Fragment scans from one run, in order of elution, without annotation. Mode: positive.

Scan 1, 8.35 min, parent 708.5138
383.135 [3]
439.198 [17]
440.204 [4]
495.262 [97]
496.265 [34]
497.273 [5]
551.327 [100]
552.328 [34]
553.333 [6]
607.390 [83]
608.395 [45]
609.399 [7]
663.453 [55]
664.457 [27]
665.462 [6]

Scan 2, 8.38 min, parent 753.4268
88.082 [11]
685.437 [100]
686.442 [43]
687.443 [11]

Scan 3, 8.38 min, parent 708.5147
383.131 [3]
439.200 [19]
440.202 [6]
495.263 [100]
496.266 [34]
497.268 [5]
551.328 [92]
552.330 [40]
553.333 [6]
607.392 [84]
608.394 [38]
609.396 [9]
663.454 [48]
664.460 [22]
665.464 [5]

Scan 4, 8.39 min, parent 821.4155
685.438 [100]
686.441 [49]
687.444 [10]

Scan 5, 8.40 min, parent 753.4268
88.082 [11]
685.438 [100]
686.442 [50]
687.444 [11]

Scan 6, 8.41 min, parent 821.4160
685.438 [100]
686.441 [54]
687.445 [12]

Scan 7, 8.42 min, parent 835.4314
173.058 [3]
685.437 [100]
686.441 [50]
687.443 [11]
688.442 [2]

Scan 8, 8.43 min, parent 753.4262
88.082 [10]
685.438 [100]
686.442 [46]
687.444 [12]

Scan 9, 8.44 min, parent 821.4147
685.437 [100]
686.441 [49]
687.445 [11]

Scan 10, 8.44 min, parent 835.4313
685.438 [100]
686.441 [50]
687.445 [11]

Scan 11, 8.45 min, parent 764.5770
101.042 [12]
102.100 [78]
103.103 [6]
685.438 [100]
686.439 [28]
687.444 [4]

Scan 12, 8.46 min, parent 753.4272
88.082 [6]
685.437 [100]
686.442 [50]
687.445 [10]

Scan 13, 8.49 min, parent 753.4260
88.082 [11]
685.437 [100]
686.441 [50]
687.444 [12]

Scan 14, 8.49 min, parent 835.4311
173.059 [6]
175.012 [2]
685.437 [100]
686.440 [52]
687.440 [11]

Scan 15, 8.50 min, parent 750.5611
88.082 [13]
685.437 [100]
686.438 [32]
687.445 [5]

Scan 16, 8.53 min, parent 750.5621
88.082 [17]
685.437 [100]
686.441 [31]
687.447 [6]

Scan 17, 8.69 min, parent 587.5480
64.941 [2]
90.947 [5]
104.964 [3]
132.962 [2]
172.961 [4]
176.991 [2]
177.033 [2]
226.931 [2]
240.951 [2]
282.270 [2]
284.276 [2]
343.219 [2]
519.258 [74]
520.260 [18]
585.529 [17]
587.548 [100]

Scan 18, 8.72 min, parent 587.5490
104.966 [1]
146.980 [1]
158.945 [4]
172.960 [4]
189.033 [1]
196.973 [4]
519.259 [54]
520.264 [20]
521.261 [6]
585.450 [3]
585.534 [19]
587.547 [100]

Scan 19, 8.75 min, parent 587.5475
104.965 [3]
140.947 [1]
156.965 [2]
158.940 [2]
172.959 [2]
186.975 [2]
209.924 [2]
315.179 [1]
437.186 [1]
519.258 [54]
520.261 [19]
521.266 [2]
522.268 [1]
585.447 [3]
585.531 [25]
587.545 [100]

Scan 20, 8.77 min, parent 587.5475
64.944 [2]
104.966 [2]
158.939 [2]
172.960 [2]
186.976 [2]
196.973 [3]
240.954 [3]
283.271 [4]
284.277 [2]
351.204 [2]
368.985 [2]
519.258 [53]
520.261 [17]
521.265 [5]
585.315 [2]
585.374 [2]
585.448 [3]
585.531 [21]
587.547 [100]

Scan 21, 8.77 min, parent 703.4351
104.962 [7]
158.942 [10]
172.957 [14]
181.058 [6]
196.975 [13]
197.095 [5]
214.951 [6]
240.952 [11]
439.196 [11]
495.263 [52]
551.326 [27]
607.387 [23]
637.544 [10]
663.450 [19]
700.454 [7]
701.432 [7]
701.545 [7]
703.427 [100]

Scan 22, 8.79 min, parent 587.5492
90.946 [2]
104.965 [4]
132.961 [2]
172.960 [3]
179.045 [2]
231.044 [2]
343.210 [2]
519.259 [49]
520.263 [16]
521.272 [4]
585.443 [2]
585.532 [25]
587.549 [100]

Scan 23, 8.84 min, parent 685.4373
685.437 [100]

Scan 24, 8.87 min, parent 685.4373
685.437 [100]

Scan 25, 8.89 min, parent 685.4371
685.437 [100]

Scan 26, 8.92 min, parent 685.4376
685.437 [100]

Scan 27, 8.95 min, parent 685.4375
685.437 [100]

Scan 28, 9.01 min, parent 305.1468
90.947 [15]
104.964 [10]
176.995 [6]
179.086 [6]
303.128 [7]
305.146 [100]

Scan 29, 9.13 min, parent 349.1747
71.947 [5]
104.964 [9]
132.963 [5]
184.866 [9]
235.078 [5]
293.126 [4]
347.165 [6]
349.175 [100]

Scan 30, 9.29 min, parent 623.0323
125.965 [4]
167.982 [5]
184.869 [5]
200.933 [4]
214.951 [11]
228.968 [4]
230.925 [6]
242.834 [4]
248.967 [5]
269.924 [4]
289.930 [7]
290.914 [7]
291.926 [5]
292.912 [4]
329.949 [4]
331.941 [11]
333.935 [4]
351.951 [7]
353.945 [6]
391.972 [5]
393.965 [20]
395.959 [5]
411.974 [4]
413.969 [15]
415.966 [10]
455.984 [19]
457.974 [6]
475.990 [28]
477.986 [44]
478.990 [6]
540.004 [100]
541.004 [10]
558.016 [34]
559.016 [4]
623.031 [100]

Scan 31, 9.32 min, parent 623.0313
64.943 [7]
90.947 [5]
104.963 [10]
158.943 [11]
172.958 [17]
186.975 [30]
200.934 [51]
214.950 [46]
216.906 [5]
226.933 [10]
228.967 [9]
240.952 [20]
254.968 [32]
268.984 [17]
269.921 [6]
287.937 [5]
289.931 [10]
290.916 [5]
329.947 [6]
331.944 [19]
336.918 [6]
350.933 [10]
351.949 [12]
393.963 [25]
411.975 [5]
413.970 [18]
415.964 [13]
455.983 [18]
457.979 [6]
475.988 [21]
477.984 [32]
478.981 [5]
540.003 [100]
541.007 [14]
558.015 [38]
623.030 [98]

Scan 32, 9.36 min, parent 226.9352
90.947 [100]
107.032 [5]
124.061 [15]
148.064 [6]
158.942 [8]

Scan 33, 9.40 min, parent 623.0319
125.966 [4]
200.934 [9]
214.951 [4]
269.924 [5]
287.935 [5]
289.931 [9]
290.915 [5]
291.925 [4]
292.910 [4]
309.940 [4]
329.946 [4]
331.944 [13]
333.938 [4]
351.951 [9]
353.944 [4]
393.963 [24]
395.958 [5]
413.973 [12]
415.966 [13]
455.983 [19]
457.980 [7]
475.991 [27]
477.985 [37]
540.004 [91]
541.007 [9]
558.016 [32]
559.018 [4]
623.032 [100]

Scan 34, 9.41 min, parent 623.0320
125.966 [6]
269.923 [6]
287.936 [6]
289.931 [8]
290.916 [4]
331.946 [15]
349.952 [4]
351.951 [11]
353.947 [4]
393.964 [26]
395.958 [5]
413.971 [12]
415.967 [15]
455.982 [19]
457.978 [6]
475.990 [22]
477.986 [39]
478.987 [5]
540.004 [100]
541.007 [9]
558.015 [34]
623.033 [94]

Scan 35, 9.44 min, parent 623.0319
125.966 [5]
269.924 [6]
287.937 [5]
289.931 [9]
290.916 [5]
291.928 [6]
309.941 [4]
311.938 [4]
331.944 [13]
333.937 [5]
351.952 [9]
353.947 [5]
373.957 [5]
393.963 [27]
395.962 [5]
413.970 [14]
415.966 [15]
455.983 [20]
457.981 [5]
475.990 [20]
477.985 [40]
478.985 [5]
540.004 [100]
541.007 [10]
558.016 [31]
559.013 [4]
623.032 [95]

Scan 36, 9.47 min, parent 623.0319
125.966 [4]
245.921 [4]
269.922 [5]
287.934 [6]
289.931 [7]
290.915 [4]
329.948 [5]
331.944 [13]
333.941 [5]
351.951 [9]
353.948 [4]
373.956 [4]
393.964 [24]
395.961 [4]
413.971 [17]
415.966 [15]
455.983 [20]
457.978 [6]
475.990 [26]
477.986 [41]
478.981 [5]
540.004 [100]
541.007 [12]
558.015 [32]
623.032 [99]

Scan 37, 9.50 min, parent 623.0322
125.967 [5]
269.924 [4]
287.935 [5]
289.931 [7]
290.916 [4]
329.950 [4]
331.944 [14]
333.940 [5]
351.951 [9]
353.947 [4]
373.956 [4]
393.964 [21]
395.960 [4]
413.972 [15]
415.967 [13]
455.983 [21]
457.978 [6]
475.989 [23]
477.986 [39]
478.981 [4]
540.004 [100]
541.007 [12]
558.015 [34]
623.032 [94]

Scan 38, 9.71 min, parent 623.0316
125.966 [5]
269.923 [6]
274.919 [4]
287.935 [5]
289.931 [8]
290.916 [5]
291.925 [5]
309.941 [4]
311.936 [3]
329.948 [5]
331.944 [15]
333.939 [5]
351.951 [10]
352.936 [4]
353.946 [5]
373.957 [4]
391.967 [3]
393.964 [25]
395.959 [3]
411.976 [3]
413.971 [17]
415.966 [14]
455.983 [19]
457.978 [7]
475.990 [25]
477.985 [39]
478.984 [4]
540.004 [100]
541.006 [12]
558.014 [33]
559.018 [3]
623.031 [89]

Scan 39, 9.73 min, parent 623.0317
125.966 [4]
269.923 [5]
287.936 [5]
289.931 [8]
290.915 [6]
291.928 [5]
311.937 [4]
329.949 [5]
331.943 [14]
333.940 [4]
351.951 [10]
353.947 [5]
373.956 [5]
393.964 [26]
395.958 [5]
413.971 [14]
415.966 [14]
455.983 [20]
457.978 [7]
475.989 [23]
477.985 [40]
478.984 [4]
540.004 [100]
541.008 [9]
558.015 [32]
559.018 [3]
623.031 [94]

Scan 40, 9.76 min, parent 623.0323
125.966 [4]
245.922 [4]
269.924 [6]
274.920 [4]
287.935 [6]
289.931 [9]
290.917 [5]
291.926 [5]
311.936 [4]
329.948 [4]
331.944 [13]
333.940 [4]
351.951 [9]
353.947 [5]
373.957 [5]
393.963 [26]
395.960 [4]
413.971 [14]
415.966 [15]
455.983 [22]
457.977 [6]
475.989 [24]
477.985 [41]
478.983 [4]
540.003 [100]
541.006 [10]
558.015 [33]
623.031 [94]

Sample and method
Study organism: Skin microbe isolates
MS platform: impact HD
Preparation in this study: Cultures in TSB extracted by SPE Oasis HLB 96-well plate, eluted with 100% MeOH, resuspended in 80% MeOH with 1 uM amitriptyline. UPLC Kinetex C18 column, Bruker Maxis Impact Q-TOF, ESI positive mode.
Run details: medium: TSB; extract: SPE HLB, 100% MeOH elution; setting: human skin isolate; material: culture extract of skin isolate
Data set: Human Skin Microbiome Isolates
MassIVE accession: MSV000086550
